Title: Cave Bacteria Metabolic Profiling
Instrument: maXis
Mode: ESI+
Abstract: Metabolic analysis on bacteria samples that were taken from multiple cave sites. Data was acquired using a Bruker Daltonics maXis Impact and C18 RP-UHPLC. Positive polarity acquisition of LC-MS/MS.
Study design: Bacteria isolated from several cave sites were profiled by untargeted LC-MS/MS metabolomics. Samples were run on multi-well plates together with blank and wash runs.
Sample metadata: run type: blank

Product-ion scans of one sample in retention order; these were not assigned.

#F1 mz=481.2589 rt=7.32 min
peak_mz = 80.9445, intensity = 0.06; peak_mz = 151.1105, intensity = 0.05; peak_mz = 170.8620, intensity = 0.06; peak_mz = 172.0945, intensity = 0.07; peak_mz = 184.8836, intensity = 0.06; peak_mz = 192.9153, intensity = 0.05; peak_mz = 197.0594, intensity = 0.05; peak_mz = 199.0347, intensity = 0.05; peak_mz = 210.9061, intensity = 0.06; peak_mz = 256.9400, intensity = 0.06; peak_mz = 277.2104, intensity = 0.10; peak_mz = 353.9716, intensity = 0.06; peak_mz = 422.1254, intensity = 0.05; peak_mz = 481.2613, intensity = 1.00

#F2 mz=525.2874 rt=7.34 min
peak_mz = 82.0769, intensity = 0.08; peak_mz = 184.8863, intensity = 0.07; peak_mz = 186.0259, intensity = 0.07; peak_mz = 186.8809, intensity = 0.09; peak_mz = 186.9217, intensity = 0.09; peak_mz = 198.9906, intensity = 0.08; peak_mz = 225.1721, intensity = 0.11; peak_mz = 254.0992, intensity = 0.10; peak_mz = 293.0075, intensity = 0.07; peak_mz = 301.1375, intensity = 0.14; peak_mz = 327.1839, intensity = 0.09; peak_mz = 460.5601, intensity = 0.08; peak_mz = 467.0800, intensity = 0.07; peak_mz = 525.2882, intensity = 1.00

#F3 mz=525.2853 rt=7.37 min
peak_mz = 82.0732, intensity = 0.05; peak_mz = 87.0484, intensity = 0.05; peak_mz = 109.1008, intensity = 0.05; peak_mz = 118.9150, intensity = 0.05; peak_mz = 172.0956, intensity = 0.11; peak_mz = 240.0897, intensity = 0.05; peak_mz = 243.1362, intensity = 0.05; peak_mz = 245.0151, intensity = 0.06; peak_mz = 256.1057, intensity = 0.05; peak_mz = 261.1020, intensity = 0.05; peak_mz = 301.1398, intensity = 0.11; peak_mz = 328.0930, intensity = 0.06; peak_mz = 367.0562, intensity = 0.05; peak_mz = 525.2887, intensity = 1.00

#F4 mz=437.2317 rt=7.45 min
peak_mz = 126.9923, intensity = 0.08; peak_mz = 163.0013, intensity = 0.08; peak_mz = 165.0224, intensity = 0.08; peak_mz = 165.1629, intensity = 0.08; peak_mz = 167.0125, intensity = 0.12; peak_mz = 186.0504, intensity = 0.08; peak_mz = 187.0265, intensity = 0.09; peak_mz = 209.0368, intensity = 0.08; peak_mz = 214.9378, intensity = 0.08; peak_mz = 234.0727, intensity = 0.09; peak_mz = 337.1855, intensity = 0.09; peak_mz = 373.2280, intensity = 0.15; peak_mz = 377.1870, intensity = 0.08; peak_mz = 437.2333, intensity = 1.00

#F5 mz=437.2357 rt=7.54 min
peak_mz = 95.0897, intensity = 0.08; peak_mz = 171.0338, intensity = 0.07; peak_mz = 191.0370, intensity = 0.09; peak_mz = 220.9211, intensity = 0.07; peak_mz = 224.0968, intensity = 0.07; peak_mz = 243.0931, intensity = 0.07; peak_mz = 268.0797, intensity = 0.07; peak_mz = 269.0896, intensity = 0.07; peak_mz = 297.1700, intensity = 0.08; peak_mz = 313.1980, intensity = 0.11; peak_mz = 318.1246, intensity = 0.08; peak_mz = 352.2461, intensity = 0.07; peak_mz = 361.2718, intensity = 0.09; peak_mz = 437.2360, intensity = 1.00

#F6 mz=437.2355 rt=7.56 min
peak_mz = 158.9759, intensity = 0.08; peak_mz = 172.0972, intensity = 0.08; peak_mz = 185.0135, intensity = 0.08; peak_mz = 186.1155, intensity = 0.08; peak_mz = 245.0963, intensity = 0.08; peak_mz = 251.0510, intensity = 0.09; peak_mz = 251.0919, intensity = 0.08; peak_mz = 257.9289, intensity = 0.08; peak_mz = 262.8686, intensity = 0.10; peak_mz = 270.1504, intensity = 0.09; peak_mz = 308.1214, intensity = 0.09; peak_mz = 324.7677, intensity = 0.08; peak_mz = 333.2514, intensity = 0.08; peak_mz = 437.2346, intensity = 1.00

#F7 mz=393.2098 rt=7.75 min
peak_mz = 83.0849, intensity = 0.12; peak_mz = 149.0242, intensity = 0.19; peak_mz = 155.0356, intensity = 0.16; peak_mz = 159.1840, intensity = 0.13; peak_mz = 167.0459, intensity = 0.12; peak_mz = 172.1272, intensity = 0.12; peak_mz = 245.0786, intensity = 0.11; peak_mz = 294.1862, intensity = 0.13; peak_mz = 303.2455, intensity = 0.11; peak_mz = 322.3613, intensity = 0.12; peak_mz = 327.1758, intensity = 0.12; peak_mz = 343.2167, intensity = 0.12; peak_mz = 391.2621, intensity = 0.16; peak_mz = 393.2084, intensity = 1.00

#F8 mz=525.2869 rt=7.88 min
peak_mz = 90.9792, intensity = 0.09; peak_mz = 130.0934, intensity = 0.06; peak_mz = 173.0988, intensity = 0.07; peak_mz = 177.1153, intensity = 0.07; peak_mz = 191.0426, intensity = 0.06; peak_mz = 241.0581, intensity = 0.06; peak_mz = 285.1803, intensity = 0.07; peak_mz = 300.9480, intensity = 0.06; peak_mz = 303.1451, intensity = 0.07; peak_mz = 326.1304, intensity = 0.06; peak_mz = 341.1172, intensity = 0.06; peak_mz = 449.2704, intensity = 0.06; peak_mz = 522.5988, intensity = 0.06; peak_mz = 525.2861, intensity = 1.00

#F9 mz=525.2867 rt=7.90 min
peak_mz = 88.0454, intensity = 0.08; peak_mz = 89.0855, intensity = 0.10; peak_mz = 149.0213, intensity = 0.08; peak_mz = 162.9047, intensity = 0.09; peak_mz = 172.0945, intensity = 0.12; peak_mz = 208.0866, intensity = 0.08; peak_mz = 249.1124, intensity = 0.08; peak_mz = 261.0540, intensity = 0.08; peak_mz = 291.3088, intensity = 0.08; peak_mz = 301.1488, intensity = 0.10; peak_mz = 305.2078, intensity = 0.08; peak_mz = 307.2741, intensity = 0.08; peak_mz = 490.4743, intensity = 0.11; peak_mz = 525.2867, intensity = 1.00

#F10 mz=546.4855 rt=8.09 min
peak_mz = 95.0857, intensity = 0.10; peak_mz = 109.1000, intensity = 0.12; peak_mz = 121.1013, intensity = 0.10; peak_mz = 163.1513, intensity = 0.10; peak_mz = 184.0547, intensity = 0.11; peak_mz = 191.0341, intensity = 0.10; peak_mz = 197.8302, intensity = 0.11; peak_mz = 238.9330, intensity = 0.10; peak_mz = 288.3374, intensity = 0.10; peak_mz = 305.1342, intensity = 0.20; peak_mz = 501.5858, intensity = 0.10; peak_mz = 528.4716, intensity = 0.16; peak_mz = 529.4730, intensity = 0.11; peak_mz = 546.4872, intensity = 1.00

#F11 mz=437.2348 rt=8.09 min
peak_mz = 97.9663, intensity = 0.08; peak_mz = 121.0685, intensity = 0.13; peak_mz = 142.0245, intensity = 0.07; peak_mz = 149.1328, intensity = 0.07; peak_mz = 184.8857, intensity = 0.12; peak_mz = 204.0204, intensity = 0.08; peak_mz = 212.0305, intensity = 0.07; peak_mz = 219.0665, intensity = 0.07; peak_mz = 227.0582, intensity = 0.09; peak_mz = 263.8587, intensity = 0.07; peak_mz = 311.1888, intensity = 0.07; peak_mz = 312.7652, intensity = 0.07; peak_mz = 327.1072, intensity = 0.08; peak_mz = 437.2346, intensity = 1.00

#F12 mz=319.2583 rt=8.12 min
peak_mz = 153.9797, intensity = 0.08; peak_mz = 183.0081, intensity = 0.08; peak_mz = 186.0078, intensity = 0.09; peak_mz = 215.0347, intensity = 0.17; peak_mz = 227.9849, intensity = 0.24; peak_mz = 230.0005, intensity = 0.17; peak_mz = 230.9846, intensity = 0.09; peak_mz = 245.9954, intensity = 0.37; peak_mz = 248.0111, intensity = 0.30; peak_mz = 260.0109, intensity = 0.76; peak_mz = 260.9918, intensity = 0.08; peak_mz = 278.0213, intensity = 0.98; peak_mz = 290.0218, intensity = 0.83; peak_mz = 308.0320, intensity = 1.00

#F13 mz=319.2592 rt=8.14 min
peak_mz = 186.0076, intensity = 0.10; peak_mz = 201.0182, intensity = 0.07; peak_mz = 215.0339, intensity = 0.16; peak_mz = 215.9832, intensity = 0.09; peak_mz = 227.9850, intensity = 0.13; peak_mz = 230.0012, intensity = 0.20; peak_mz = 230.9817, intensity = 0.08; peak_mz = 245.9953, intensity = 0.28; peak_mz = 248.0108, intensity = 0.17; peak_mz = 260.0110, intensity = 0.80; peak_mz = 260.9960, intensity = 0.07; peak_mz = 278.0215, intensity = 0.99; peak_mz = 290.0224, intensity = 0.67; peak_mz = 308.0324, intensity = 1.00

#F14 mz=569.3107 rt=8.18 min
peak_mz = 104.0753, intensity = 0.10; peak_mz = 110.0059, intensity = 0.11; peak_mz = 153.0323, intensity = 0.10; peak_mz = 177.0543, intensity = 0.09; peak_mz = 226.9564, intensity = 0.09; peak_mz = 281.9366, intensity = 0.09; peak_mz = 294.9911, intensity = 0.09; peak_mz = 336.3245, intensity = 0.09; peak_mz = 337.1100, intensity = 0.09; peak_mz = 385.2127, intensity = 0.09; peak_mz = 403.2563, intensity = 0.10; peak_mz = 430.1555, intensity = 0.08; peak_mz = 488.0908, intensity = 0.09; peak_mz = 569.3105, intensity = 1.00

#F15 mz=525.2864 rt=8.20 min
peak_mz = 126.9833, intensity = 0.07; peak_mz = 151.9914, intensity = 0.08; peak_mz = 184.8873, intensity = 0.07; peak_mz = 212.1260, intensity = 0.08; peak_mz = 258.9193, intensity = 0.09; peak_mz = 267.7151, intensity = 0.07; peak_mz = 268.9286, intensity = 0.07; peak_mz = 294.1416, intensity = 0.08; peak_mz = 304.9817, intensity = 0.08; peak_mz = 324.9860, intensity = 0.07; peak_mz = 358.7973, intensity = 0.07; peak_mz = 387.8154, intensity = 0.08; peak_mz = 523.2589, intensity = 0.10; peak_mz = 525.2874, intensity = 1.00

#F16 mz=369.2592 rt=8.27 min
peak_mz = 101.0737, intensity = 0.13; peak_mz = 116.9743, intensity = 0.11; peak_mz = 118.9823, intensity = 0.11; peak_mz = 124.0863, intensity = 0.13; peak_mz = 142.9904, intensity = 0.19; peak_mz = 158.1074, intensity = 0.12; peak_mz = 161.9876, intensity = 0.12; peak_mz = 178.8948, intensity = 0.11; peak_mz = 199.8682, intensity = 0.11; peak_mz = 256.9464, intensity = 0.11; peak_mz = 266.9969, intensity = 0.12; peak_mz = 308.2085, intensity = 0.11; peak_mz = 348.1022, intensity = 0.11; peak_mz = 369.2600, intensity = 1.00

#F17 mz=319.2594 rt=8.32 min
peak_mz = 186.0080, intensity = 0.07; peak_mz = 197.9744, intensity = 0.05; peak_mz = 201.0186, intensity = 0.06; peak_mz = 215.0341, intensity = 0.11; peak_mz = 215.9832, intensity = 0.09; peak_mz = 227.9861, intensity = 0.16; peak_mz = 230.0001, intensity = 0.14; peak_mz = 245.9952, intensity = 0.29; peak_mz = 248.0131, intensity = 0.13; peak_mz = 260.0110, intensity = 0.64; peak_mz = 260.9944, intensity = 0.08; peak_mz = 278.0216, intensity = 0.78; peak_mz = 290.0219, intensity = 0.58; peak_mz = 308.0323, intensity = 1.00

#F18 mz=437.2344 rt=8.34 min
peak_mz = 110.1019, intensity = 0.07; peak_mz = 113.9605, intensity = 0.08; peak_mz = 133.1194, intensity = 0.07; peak_mz = 136.0805, intensity = 0.07; peak_mz = 140.9983, intensity = 0.08; peak_mz = 147.0381, intensity = 0.08; peak_mz = 162.9072, intensity = 0.07; peak_mz = 178.0503, intensity = 0.07; peak_mz = 183.0162, intensity = 0.08; peak_mz = 213.1087, intensity = 0.07; peak_mz = 272.8787, intensity = 0.07; peak_mz = 307.1938, intensity = 0.12; peak_mz = 332.2143, intensity = 0.07; peak_mz = 437.2317, intensity = 1.00

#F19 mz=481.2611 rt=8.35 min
peak_mz = 81.0661, intensity = 0.07; peak_mz = 95.0857, intensity = 0.08; peak_mz = 104.0165, intensity = 0.09; peak_mz = 105.0672, intensity = 0.09; peak_mz = 142.9214, intensity = 0.08; peak_mz = 172.0958, intensity = 0.19; peak_mz = 183.0260, intensity = 0.08; peak_mz = 211.1255, intensity = 0.08; peak_mz = 213.0302, intensity = 0.08; peak_mz = 311.0801, intensity = 0.08; peak_mz = 435.1708, intensity = 0.08; peak_mz = 461.4306, intensity = 0.09; peak_mz = 479.2514, intensity = 0.08; peak_mz = 481.2603, intensity = 1.00

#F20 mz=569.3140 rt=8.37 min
peak_mz = 120.9941, intensity = 0.09; peak_mz = 158.0838, intensity = 0.09; peak_mz = 158.9623, intensity = 0.07; peak_mz = 184.8862, intensity = 0.08; peak_mz = 212.0883, intensity = 0.08; peak_mz = 226.9504, intensity = 0.11; peak_mz = 253.9092, intensity = 0.08; peak_mz = 369.1423, intensity = 0.07; peak_mz = 381.0420, intensity = 0.08; peak_mz = 487.9546, intensity = 0.09; peak_mz = 488.1302, intensity = 0.10; peak_mz = 536.5198, intensity = 0.08; peak_mz = 567.3070, intensity = 0.08; peak_mz = 569.3110, intensity = 1.00

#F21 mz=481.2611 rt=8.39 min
peak_mz = 53.0536, intensity = 0.04; peak_mz = 109.1008, intensity = 0.05; peak_mz = 132.9839, intensity = 0.04; peak_mz = 135.1243, intensity = 0.04; peak_mz = 152.0673, intensity = 0.04; peak_mz = 172.0951, intensity = 0.07; peak_mz = 175.0131, intensity = 0.06; peak_mz = 176.9538, intensity = 0.04; peak_mz = 254.1055, intensity = 0.05; peak_mz = 366.1921, intensity = 0.05; peak_mz = 373.9969, intensity = 0.05; peak_mz = 436.9348, intensity = 0.05; peak_mz = 478.3900, intensity = 0.05; peak_mz = 481.2606, intensity = 1.00

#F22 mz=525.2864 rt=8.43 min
peak_mz = 75.0450, intensity = 0.06; peak_mz = 95.0856, intensity = 0.06; peak_mz = 142.9355, intensity = 0.06; peak_mz = 162.0480, intensity = 0.06; peak_mz = 171.8063, intensity = 0.07; peak_mz = 172.0930, intensity = 0.11; peak_mz = 184.8915, intensity = 0.14; peak_mz = 187.0302, intensity = 0.06; peak_mz = 227.0909, intensity = 0.06; peak_mz = 267.8742, intensity = 0.06; peak_mz = 403.0843, intensity = 0.06; peak_mz = 404.0986, intensity = 0.06; peak_mz = 455.2978, intensity = 0.07; peak_mz = 525.2866, intensity = 1.00

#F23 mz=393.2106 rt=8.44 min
peak_mz = 85.0275, intensity = 0.11; peak_mz = 123.1287, intensity = 0.11; peak_mz = 134.0958, intensity = 0.18; peak_mz = 143.0116, intensity = 0.12; peak_mz = 149.0230, intensity = 0.23; peak_mz = 174.9896, intensity = 0.18; peak_mz = 184.8893, intensity = 0.16; peak_mz = 189.0043, intensity = 0.17; peak_mz = 189.0938, intensity = 0.12; peak_mz = 207.0110, intensity = 0.11; peak_mz = 254.1402, intensity = 0.11; peak_mz = 323.2623, intensity = 0.15; peak_mz = 391.2662, intensity = 0.13; peak_mz = 393.2055, intensity = 1.00

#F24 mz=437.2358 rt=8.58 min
peak_mz = 113.9582, intensity = 0.07; peak_mz = 159.0834, intensity = 0.07; peak_mz = 172.0968, intensity = 0.08; peak_mz = 184.8863, intensity = 0.09; peak_mz = 186.1179, intensity = 0.08; peak_mz = 202.0376, intensity = 0.07; peak_mz = 225.0914, intensity = 0.07; peak_mz = 226.9951, intensity = 0.07; peak_mz = 235.8915, intensity = 0.06; peak_mz = 310.1549, intensity = 0.10; peak_mz = 354.7495, intensity = 0.06; peak_mz = 397.7186, intensity = 0.07; peak_mz = 435.2299, intensity = 0.08; peak_mz = 437.2331, intensity = 1.00

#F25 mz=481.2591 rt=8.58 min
peak_mz = 87.0446, intensity = 0.05; peak_mz = 117.9825, intensity = 0.05; peak_mz = 125.1040, intensity = 0.05; peak_mz = 177.0013, intensity = 0.05; peak_mz = 180.1490, intensity = 0.05; peak_mz = 240.0803, intensity = 0.05; peak_mz = 241.1286, intensity = 0.05; peak_mz = 254.0994, intensity = 0.05; peak_mz = 386.7236, intensity = 0.05; peak_mz = 387.2867, intensity = 0.06; peak_mz = 420.0201, intensity = 0.05; peak_mz = 461.4487, intensity = 0.04; peak_mz = 478.4550, intensity = 0.05; peak_mz = 481.2601, intensity = 1.00

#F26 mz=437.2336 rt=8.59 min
peak_mz = 90.9733, intensity = 0.07; peak_mz = 116.9807, intensity = 0.07; peak_mz = 127.9977, intensity = 0.07; peak_mz = 155.0181, intensity = 0.07; peak_mz = 163.0111, intensity = 0.08; peak_mz = 174.1409, intensity = 0.08; peak_mz = 189.0091, intensity = 0.07; peak_mz = 207.0382, intensity = 0.08; peak_mz = 254.0960, intensity = 0.07; peak_mz = 272.1565, intensity = 0.07; peak_mz = 313.2047, intensity = 0.07; peak_mz = 384.1247, intensity = 0.08; peak_mz = 405.3104, intensity = 0.08; peak_mz = 437.2336, intensity = 1.00

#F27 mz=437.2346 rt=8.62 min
peak_mz = 130.9995, intensity = 0.08; peak_mz = 143.0035, intensity = 0.09; peak_mz = 173.0175, intensity = 0.07; peak_mz = 186.9488, intensity = 0.08; peak_mz = 230.1176, intensity = 0.10; peak_mz = 241.0388, intensity = 0.07; peak_mz = 249.1552, intensity = 0.08; peak_mz = 329.1632, intensity = 0.07; peak_mz = 369.2990, intensity = 0.09; peak_mz = 389.2376, intensity = 0.07; peak_mz = 397.4494, intensity = 0.09; peak_mz = 435.2173, intensity = 0.12; peak_mz = 435.2711, intensity = 0.08; peak_mz = 437.2340, intensity = 1.00

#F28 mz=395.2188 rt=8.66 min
peak_mz = 116.9714, intensity = 0.68; peak_mz = 142.9992, intensity = 0.38; peak_mz = 157.0166, intensity = 0.57; peak_mz = 170.9967, intensity = 0.35; peak_mz = 172.9904, intensity = 0.47; peak_mz = 173.0089, intensity = 0.39; peak_mz = 174.9903, intensity = 0.87; peak_mz = 184.9853, intensity = 0.39; peak_mz = 185.0090, intensity = 0.41; peak_mz = 189.0059, intensity = 0.67; peak_mz = 195.0679, intensity = 0.33; peak_mz = 313.1696, intensity = 0.31; peak_mz = 331.1753, intensity = 0.31; peak_mz = 393.2071, intensity = 1.00

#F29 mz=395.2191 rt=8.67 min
peak_mz = 130.9988, intensity = 0.47; peak_mz = 145.0146, intensity = 0.52; peak_mz = 158.9947, intensity = 0.84; peak_mz = 170.9948, intensity = 0.81; peak_mz = 172.9891, intensity = 0.51; peak_mz = 173.0079, intensity = 0.65; peak_mz = 174.9884, intensity = 1.00; peak_mz = 176.9862, intensity = 0.48; peak_mz = 184.9855, intensity = 0.47; peak_mz = 189.0048, intensity = 0.77; peak_mz = 199.0015, intensity = 0.45; peak_mz = 313.1634, intensity = 0.40; peak_mz = 331.1798, intensity = 0.52; peak_mz = 393.2058, intensity = 0.98

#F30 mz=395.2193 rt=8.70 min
peak_mz = 116.9714, intensity = 0.65; peak_mz = 142.9982, intensity = 0.46; peak_mz = 156.9798, intensity = 0.55; peak_mz = 158.9926, intensity = 0.58; peak_mz = 170.9945, intensity = 0.83; peak_mz = 173.0098, intensity = 0.75; peak_mz = 174.9889, intensity = 0.98; peak_mz = 176.9835, intensity = 0.66; peak_mz = 185.0100, intensity = 0.67; peak_mz = 189.0051, intensity = 0.74; peak_mz = 191.0036, intensity = 0.47; peak_mz = 313.1641, intensity = 0.60; peak_mz = 331.1791, intensity = 0.50; peak_mz = 393.2098, intensity = 1.00

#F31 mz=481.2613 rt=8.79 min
peak_mz = 93.0727, intensity = 0.08; peak_mz = 123.0405, intensity = 0.06; peak_mz = 123.1132, intensity = 0.07; peak_mz = 138.1378, intensity = 0.06; peak_mz = 172.0954, intensity = 0.09; peak_mz = 181.1214, intensity = 0.06; peak_mz = 204.0174, intensity = 0.06; peak_mz = 326.8086, intensity = 0.07; peak_mz = 343.2161, intensity = 0.07; peak_mz = 369.2490, intensity = 0.06; peak_mz = 400.3154, intensity = 0.06; peak_mz = 413.0585, intensity = 0.06; peak_mz = 422.7499, intensity = 0.06; peak_mz = 481.2603, intensity = 1.00

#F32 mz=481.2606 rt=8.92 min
peak_mz = 80.0243, intensity = 0.05; peak_mz = 124.0061, intensity = 0.05; peak_mz = 130.0843, intensity = 0.05; peak_mz = 158.0799, intensity = 0.05; peak_mz = 168.1396, intensity = 0.05; peak_mz = 169.0093, intensity = 0.06; peak_mz = 184.8853, intensity = 0.10; peak_mz = 196.8977, intensity = 0.05; peak_mz = 205.0155, intensity = 0.06; peak_mz = 212.0914, intensity = 0.05; peak_mz = 216.1315, intensity = 0.05; peak_mz = 226.9176, intensity = 0.05; peak_mz = 243.9089, intensity = 0.05; peak_mz = 481.2607, intensity = 1.00

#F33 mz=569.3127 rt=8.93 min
peak_mz = 101.0377, intensity = 0.12; peak_mz = 120.9877, intensity = 0.12; peak_mz = 149.0989, intensity = 0.13; peak_mz = 151.0641, intensity = 0.12; peak_mz = 165.0531, intensity = 0.12; peak_mz = 173.0098, intensity = 0.11; peak_mz = 184.8956, intensity = 0.22; peak_mz = 279.8745, intensity = 0.14; peak_mz = 291.2589, intensity = 0.11; peak_mz = 327.2201, intensity = 0.11; peak_mz = 328.0104, intensity = 0.12; peak_mz = 371.2079, intensity = 0.13; peak_mz = 397.7470, intensity = 0.11; peak_mz = 569.3138, intensity = 1.00

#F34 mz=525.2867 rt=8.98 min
peak_mz = 95.0852, intensity = 0.13; peak_mz = 161.0226, intensity = 0.06; peak_mz = 175.0947, intensity = 0.06; peak_mz = 184.8884, intensity = 0.15; peak_mz = 217.1233, intensity = 0.06; peak_mz = 252.8757, intensity = 0.06; peak_mz = 253.8302, intensity = 0.06; peak_mz = 305.2946, intensity = 0.06; peak_mz = 350.9936, intensity = 0.06; peak_mz = 387.7647, intensity = 0.06; peak_mz = 483.2374, intensity = 0.06; peak_mz = 523.3076, intensity = 0.10; peak_mz = 523.3474, intensity = 0.06; peak_mz = 525.2879, intensity = 1.00

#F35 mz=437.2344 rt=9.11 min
peak_mz = 122.0527, intensity = 0.06; peak_mz = 138.0143, intensity = 0.06; peak_mz = 144.0811, intensity = 0.07; peak_mz = 147.0020, intensity = 0.07; peak_mz = 149.0272, intensity = 0.09; peak_mz = 149.1378, intensity = 0.06; peak_mz = 167.1102, intensity = 0.06; peak_mz = 184.8885, intensity = 0.17; peak_mz = 186.1113, intensity = 0.08; peak_mz = 193.1640, intensity = 0.07; peak_mz = 277.2139, intensity = 0.06; peak_mz = 324.2807, intensity = 0.06; peak_mz = 435.3681, intensity = 0.06; peak_mz = 437.2357, intensity = 1.00

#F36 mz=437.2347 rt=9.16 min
peak_mz = 95.0896, intensity = 0.06; peak_mz = 119.0516, intensity = 0.05; peak_mz = 122.0987, intensity = 0.05; peak_mz = 149.1304, intensity = 0.04; peak_mz = 184.8876, intensity = 0.09; peak_mz = 231.0896, intensity = 0.05; peak_mz = 248.1396, intensity = 0.05; peak_mz = 252.8721, intensity = 0.08; peak_mz = 264.9415, intensity = 0.04; peak_mz = 319.1357, intensity = 0.05; peak_mz = 345.4258, intensity = 0.05; peak_mz = 392.2042, intensity = 0.05; peak_mz = 435.2191, intensity = 0.08; peak_mz = 437.2353, intensity = 1.00

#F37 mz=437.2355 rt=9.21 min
peak_mz = 95.0487, intensity = 0.07; peak_mz = 109.0998, intensity = 0.11; peak_mz = 135.1314, intensity = 0.07; peak_mz = 165.1654, intensity = 0.06; peak_mz = 172.9915, intensity = 0.07; peak_mz = 184.8866, intensity = 0.11; peak_mz = 213.1029, intensity = 0.06; peak_mz = 268.1154, intensity = 0.08; peak_mz = 270.3159, intensity = 0.09; peak_mz = 369.9259, intensity = 0.07; peak_mz = 377.9943, intensity = 0.06; peak_mz = 435.2165, intensity = 0.06; peak_mz = 435.2706, intensity = 0.08; peak_mz = 437.2330, intensity = 1.00

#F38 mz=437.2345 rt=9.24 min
peak_mz = 85.1046, intensity = 0.05; peak_mz = 113.0963, intensity = 0.06; peak_mz = 115.0602, intensity = 0.06; peak_mz = 133.1032, intensity = 0.05; peak_mz = 139.0764, intensity = 0.08; peak_mz = 169.0520, intensity = 0.06; peak_mz = 184.8860, intensity = 0.09; peak_mz = 184.9848, intensity = 0.05; peak_mz = 193.1942, intensity = 0.05; peak_mz = 221.7510, intensity = 0.05; peak_mz = 275.1292, intensity = 0.05; peak_mz = 326.7982, intensity = 0.05; peak_mz = 417.4336, intensity = 0.06; peak_mz = 437.2346, intensity = 1.00

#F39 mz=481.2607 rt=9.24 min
peak_mz = 93.0729, intensity = 0.04; peak_mz = 111.0383, intensity = 0.04; peak_mz = 111.0823, intensity = 0.04; peak_mz = 121.1057, intensity = 0.05; peak_mz = 123.1222, intensity = 0.04; peak_mz = 139.1163, intensity = 0.04; peak_mz = 263.2488, intensity = 0.04; peak_mz = 270.1502, intensity = 0.04; peak_mz = 275.8188, intensity = 0.04; peak_mz = 387.2010, intensity = 0.04; peak_mz = 416.9910, intensity = 0.04; peak_mz = 443.9602, intensity = 0.04; peak_mz = 479.2488, intensity = 0.06; peak_mz = 481.2615, intensity = 1.00

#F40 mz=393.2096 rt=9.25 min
peak_mz = 116.9677, intensity = 0.10; peak_mz = 116.9724, intensity = 0.10; peak_mz = 134.0946, intensity = 0.30; peak_mz = 149.0213, intensity = 0.15; peak_mz = 172.1004, intensity = 0.23; peak_mz = 188.0894, intensity = 0.10; peak_mz = 199.0182, intensity = 0.11; peak_mz = 201.0332, intensity = 0.10; peak_mz = 226.7827, intensity = 0.10; peak_mz = 229.1026, intensity = 0.11; peak_mz = 262.1502, intensity = 0.09; peak_mz = 345.2855, intensity = 0.14; peak_mz = 391.3828, intensity = 0.15; peak_mz = 393.2079, intensity = 1.00

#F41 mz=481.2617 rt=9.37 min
peak_mz = 50.0734, intensity = 0.05; peak_mz = 81.0697, intensity = 0.08; peak_mz = 97.1006, intensity = 0.05; peak_mz = 111.1158, intensity = 0.05; peak_mz = 123.1178, intensity = 0.05; peak_mz = 273.1414, intensity = 0.05; peak_mz = 283.1026, intensity = 0.05; peak_mz = 378.2145, intensity = 0.05; peak_mz = 419.2754, intensity = 0.06; peak_mz = 419.3976, intensity = 0.05; peak_mz = 436.3577, intensity = 0.07; peak_mz = 479.2526, intensity = 0.05; peak_mz = 479.3289, intensity = 0.05; peak_mz = 481.2614, intensity = 1.00

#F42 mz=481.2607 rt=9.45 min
peak_mz = 110.1019, intensity = 0.05; peak_mz = 123.1134, intensity = 0.07; peak_mz = 133.0987, intensity = 0.05; peak_mz = 137.0235, intensity = 0.05; peak_mz = 140.0699, intensity = 0.07; peak_mz = 151.1496, intensity = 0.06; peak_mz = 162.9681, intensity = 0.05; peak_mz = 184.8873, intensity = 0.09; peak_mz = 208.9419, intensity = 0.05; peak_mz = 238.9946, intensity = 0.06; peak_mz = 407.3704, intensity = 0.05; peak_mz = 426.3507, intensity = 0.05; peak_mz = 479.2426, intensity = 0.08; peak_mz = 481.2615, intensity = 1.00

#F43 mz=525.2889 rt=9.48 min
peak_mz = 91.0568, intensity = 0.07; peak_mz = 107.0859, intensity = 0.05; peak_mz = 140.1216, intensity = 0.05; peak_mz = 161.1335, intensity = 0.05; peak_mz = 175.0104, intensity = 0.06; peak_mz = 184.8876, intensity = 0.08; peak_mz = 283.2966, intensity = 0.05; peak_mz = 327.0965, intensity = 0.05; peak_mz = 413.2731, intensity = 0.06; peak_mz = 483.2896, intensity = 0.05; peak_mz = 522.6047, intensity = 0.05; peak_mz = 523.4097, intensity = 0.06; peak_mz = 523.6042, intensity = 0.06; peak_mz = 525.2867, intensity = 1.00

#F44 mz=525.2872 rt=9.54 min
peak_mz = 83.0867, intensity = 0.06; peak_mz = 93.0748, intensity = 0.08; peak_mz = 107.8979, intensity = 0.06; peak_mz = 184.8876, intensity = 0.12; peak_mz = 185.8904, intensity = 0.06; peak_mz = 227.2440, intensity = 0.06; peak_mz = 239.2467, intensity = 0.06; peak_mz = 252.8778, intensity = 0.16; peak_mz = 277.9655, intensity = 0.06; peak_mz = 282.1570, intensity = 0.06; peak_mz = 357.0975, intensity = 0.06; peak_mz = 522.5847, intensity = 0.10; peak_mz = 523.2675, intensity = 0.09; peak_mz = 525.2875, intensity = 1.00

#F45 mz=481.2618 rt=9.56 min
peak_mz = 87.0373, intensity = 0.05; peak_mz = 121.1036, intensity = 0.05; peak_mz = 158.9644, intensity = 0.06; peak_mz = 163.1509, intensity = 0.05; peak_mz = 172.0988, intensity = 0.05; peak_mz = 204.9130, intensity = 0.05; peak_mz = 251.1832, intensity = 0.05; peak_mz = 315.1992, intensity = 0.05; peak_mz = 346.8757, intensity = 0.05; peak_mz = 397.1643, intensity = 0.08; peak_mz = 478.5426, intensity = 0.05; peak_mz = 479.3604, intensity = 0.06; peak_mz = 479.4763, intensity = 0.07; peak_mz = 481.2611, intensity = 1.00

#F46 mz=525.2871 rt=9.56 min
peak_mz = 109.0999, intensity = 0.05; peak_mz = 120.9898, intensity = 0.05; peak_mz = 132.9870, intensity = 0.05; peak_mz = 143.1378, intensity = 0.05; peak_mz = 154.0989, intensity = 0.05; peak_mz = 184.8919, intensity = 0.07; peak_mz = 186.0178, intensity = 0.05; peak_mz = 252.8755, intensity = 0.07; peak_mz = 284.8144, intensity = 0.06; peak_mz = 481.3863, intensity = 0.06; peak_mz = 483.2832, intensity = 0.05; peak_mz = 523.2632, intensity = 0.05; peak_mz = 523.6089, intensity = 0.05; peak_mz = 525.2859, intensity = 1.00

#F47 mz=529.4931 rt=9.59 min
peak_mz = 157.0991, intensity = 0.13; peak_mz = 163.1483, intensity = 0.22; peak_mz = 184.8866, intensity = 0.22; peak_mz = 253.1369, intensity = 0.14; peak_mz = 256.1185, intensity = 0.14; peak_mz = 258.1362, intensity = 0.14; peak_mz = 327.1935, intensity = 0.13; peak_mz = 483.4162, intensity = 0.13; peak_mz = 485.4032, intensity = 0.17; peak_mz = 509.1018, intensity = 0.13; peak_mz = 526.2902, intensity = 0.31; peak_mz = 527.2911, intensity = 0.38; peak_mz = 527.4707, intensity = 0.25; peak_mz = 529.4917, intensity = 1.00

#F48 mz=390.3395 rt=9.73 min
peak_mz = 87.0410, intensity = 0.33; peak_mz = 109.1196, intensity = 0.42; peak_mz = 149.0228, intensity = 1.00; peak_mz = 152.8283, intensity = 0.41; peak_mz = 169.0997, intensity = 0.38; peak_mz = 172.0964, intensity = 0.52; peak_mz = 179.9971, intensity = 0.33; peak_mz = 184.8911, intensity = 0.61; peak_mz = 211.0909, intensity = 0.36; peak_mz = 225.0767, intensity = 0.34; peak_mz = 237.1084, intensity = 0.34; peak_mz = 277.0979, intensity = 0.42; peak_mz = 298.8651, intensity = 0.33; peak_mz = 322.2576, intensity = 0.43

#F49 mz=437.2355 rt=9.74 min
peak_mz = 120.9876, intensity = 0.05; peak_mz = 121.0996, intensity = 0.05; peak_mz = 123.1183, intensity = 0.07; peak_mz = 147.0814, intensity = 0.06; peak_mz = 172.0966, intensity = 0.07; peak_mz = 176.0691, intensity = 0.05; peak_mz = 184.8888, intensity = 0.08; peak_mz = 185.8931, intensity = 0.10; peak_mz = 243.2882, intensity = 0.05; peak_mz = 331.8990, intensity = 0.06; peak_mz = 371.2459, intensity = 0.05; peak_mz = 390.2108, intensity = 0.06; peak_mz = 435.2250, intensity = 0.07; peak_mz = 437.2351, intensity = 1.00

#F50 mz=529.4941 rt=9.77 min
peak_mz = 95.0842, intensity = 0.14; peak_mz = 131.0905, intensity = 0.12; peak_mz = 172.0969, intensity = 0.11; peak_mz = 184.8940, intensity = 0.14; peak_mz = 198.1295, intensity = 0.12; peak_mz = 221.0835, intensity = 0.12; peak_mz = 231.1773, intensity = 0.20; peak_mz = 332.3192, intensity = 0.12; peak_mz = 337.8500, intensity = 0.12; peak_mz = 526.2890, intensity = 0.29; peak_mz = 526.4202, intensity = 0.13; peak_mz = 527.2888, intensity = 0.14; peak_mz = 527.4364, intensity = 0.20; peak_mz = 529.4922, intensity = 1.00

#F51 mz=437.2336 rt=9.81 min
peak_mz = 85.1046, intensity = 0.10; peak_mz = 90.9791, intensity = 0.09; peak_mz = 95.0852, intensity = 0.07; peak_mz = 107.0920, intensity = 0.08; peak_mz = 123.1244, intensity = 0.09; peak_mz = 130.1613, intensity = 0.09; peak_mz = 151.1479, intensity = 0.08; peak_mz = 163.1102, intensity = 0.09; peak_mz = 177.0120, intensity = 0.14; peak_mz = 184.8913, intensity = 0.09; peak_mz = 239.2343, intensity = 0.08; peak_mz = 242.8543, intensity = 0.09; peak_mz = 435.4104, intensity = 0.08; peak_mz = 437.2342, intensity = 1.00

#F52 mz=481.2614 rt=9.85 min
peak_mz = 79.0562, intensity = 0.07; peak_mz = 101.0582, intensity = 0.05; peak_mz = 109.0999, intensity = 0.05; peak_mz = 116.0537, intensity = 0.05; peak_mz = 121.1034, intensity = 0.05; peak_mz = 133.1009, intensity = 0.06; peak_mz = 172.1014, intensity = 0.05; peak_mz = 184.8904, intensity = 0.07; peak_mz = 343.2210, intensity = 0.06; peak_mz = 399.2504, intensity = 0.05; peak_mz = 463.3325, intensity = 0.05; peak_mz = 479.2451, intensity = 0.05; peak_mz = 479.6646, intensity = 0.05; peak_mz = 481.2619, intensity = 1.00

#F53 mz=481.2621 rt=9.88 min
peak_mz = 90.9772, intensity = 0.05; peak_mz = 95.0858, intensity = 0.05; peak_mz = 97.1006, intensity = 0.07; peak_mz = 125.1109, intensity = 0.04; peak_mz = 132.0801, intensity = 0.04; peak_mz = 137.1286, intensity = 0.07; peak_mz = 171.1194, intensity = 0.04; peak_mz = 172.0933, intensity = 0.05; peak_mz = 189.1603, intensity = 0.06; peak_mz = 256.1982, intensity = 0.04; peak_mz = 441.1335, intensity = 0.05; peak_mz = 441.2959, intensity = 0.10; peak_mz = 479.2480, intensity = 0.09; peak_mz = 481.2594, intensity = 1.00

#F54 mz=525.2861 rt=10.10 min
peak_mz = 83.0849, intensity = 0.11; peak_mz = 137.1260, intensity = 0.16; peak_mz = 180.1706, intensity = 0.09; peak_mz = 190.9030, intensity = 0.10; peak_mz = 233.0884, intensity = 0.10; peak_mz = 257.1855, intensity = 0.09; peak_mz = 259.2266, intensity = 0.10; peak_mz = 342.7823, intensity = 0.09; peak_mz = 481.4024, intensity = 0.13; peak_mz = 522.5009, intensity = 0.09; peak_mz = 522.6069, intensity = 0.10; peak_mz = 523.2800, intensity = 0.10; peak_mz = 523.4402, intensity = 0.16; peak_mz = 525.2860, intensity = 1.00

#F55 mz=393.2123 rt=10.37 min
peak_mz = 85.0276, intensity = 0.13; peak_mz = 90.9772, intensity = 0.10; peak_mz = 90.9924, intensity = 0.12; peak_mz = 93.0691, intensity = 0.12; peak_mz = 134.0966, intensity = 0.17; peak_mz = 158.9950, intensity = 0.09; peak_mz = 162.1394, intensity = 0.09; peak_mz = 166.0736, intensity = 0.10; peak_mz = 174.0861, intensity = 0.13; peak_mz = 215.1798, intensity = 0.09; peak_mz = 323.1433, intensity = 0.13; peak_mz = 323.2612, intensity = 0.09; peak_mz = 391.3572, intensity = 0.12; peak_mz = 393.2078, intensity = 1.00

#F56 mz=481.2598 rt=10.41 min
peak_mz = 90.9792, intensity = 0.09; peak_mz = 97.1006, intensity = 0.08; peak_mz = 101.0577, intensity = 0.09; peak_mz = 107.9641, intensity = 0.08; peak_mz = 110.0978, intensity = 0.10; peak_mz = 136.0249, intensity = 0.08; peak_mz = 248.2525, intensity = 0.08; peak_mz = 353.2168, intensity = 0.09; peak_mz = 435.2127, intensity = 0.09; peak_mz = 435.2749, intensity = 0.09; peak_mz = 435.3745, intensity = 0.08; peak_mz = 440.1323, intensity = 0.10; peak_mz = 479.2351, intensity = 0.09; peak_mz = 481.2621, intensity = 1.00

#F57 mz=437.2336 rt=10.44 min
peak_mz = 81.0697, intensity = 0.10; peak_mz = 109.0989, intensity = 0.10; peak_mz = 134.0936, intensity = 0.09; peak_mz = 155.0183, intensity = 0.11; peak_mz = 202.1029, intensity = 0.10; peak_mz = 209.1518, intensity = 0.13; peak_mz = 245.1615, intensity = 0.11; peak_mz = 245.1927, intensity = 0.10; peak_mz = 295.1927, intensity = 0.09; peak_mz = 303.1588, intensity = 0.10; peak_mz = 431.3522, intensity = 0.09; peak_mz = 434.4062, intensity = 0.12; peak_mz = 435.2665, intensity = 0.14; peak_mz = 437.2364, intensity = 1.00

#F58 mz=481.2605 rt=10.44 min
peak_mz = 96.0925, intensity = 0.08; peak_mz = 108.0797, intensity = 0.07; peak_mz = 111.0823, intensity = 0.07; peak_mz = 123.1229, intensity = 0.09; peak_mz = 127.0729, intensity = 0.08; peak_mz = 162.9935, intensity = 0.07; peak_mz = 163.0747, intensity = 0.07; peak_mz = 169.0300, intensity = 0.07; peak_mz = 242.2879, intensity = 0.07; peak_mz = 256.2969, intensity = 0.06; peak_mz = 323.3220, intensity = 0.08; peak_mz = 343.2194, intensity = 0.09; peak_mz = 479.4388, intensity = 0.08; peak_mz = 481.2584, intensity = 1.00

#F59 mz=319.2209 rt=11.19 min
peak_mz = 153.9826, intensity = 0.06; peak_mz = 186.0069, intensity = 0.10; peak_mz = 201.0208, intensity = 0.07; peak_mz = 215.0354, intensity = 0.18; peak_mz = 215.9865, intensity = 0.05; peak_mz = 227.9852, intensity = 0.20; peak_mz = 230.0005, intensity = 0.15; peak_mz = 230.9843, intensity = 0.05; peak_mz = 245.9957, intensity = 0.31; peak_mz = 248.0112, intensity = 0.20; peak_mz = 260.0113, intensity = 0.78; peak_mz = 278.0221, intensity = 0.93; peak_mz = 290.0219, intensity = 0.66; peak_mz = 308.0324, intensity = 1.00

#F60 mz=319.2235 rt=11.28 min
peak_mz = 153.9812, intensity = 0.07; peak_mz = 183.0081, intensity = 0.07; peak_mz = 186.0074, intensity = 0.07; peak_mz = 201.0186, intensity = 0.09; peak_mz = 215.0351, intensity = 0.16; peak_mz = 227.9853, intensity = 0.20; peak_mz = 230.0015, intensity = 0.16; peak_mz = 245.9960, intensity = 0.30; peak_mz = 248.0107, intensity = 0.20; peak_mz = 260.0105, intensity = 0.84; peak_mz = 260.9943, intensity = 0.06; peak_mz = 278.0215, intensity = 0.89; peak_mz = 290.0217, intensity = 0.77; peak_mz = 308.0324, intensity = 1.00
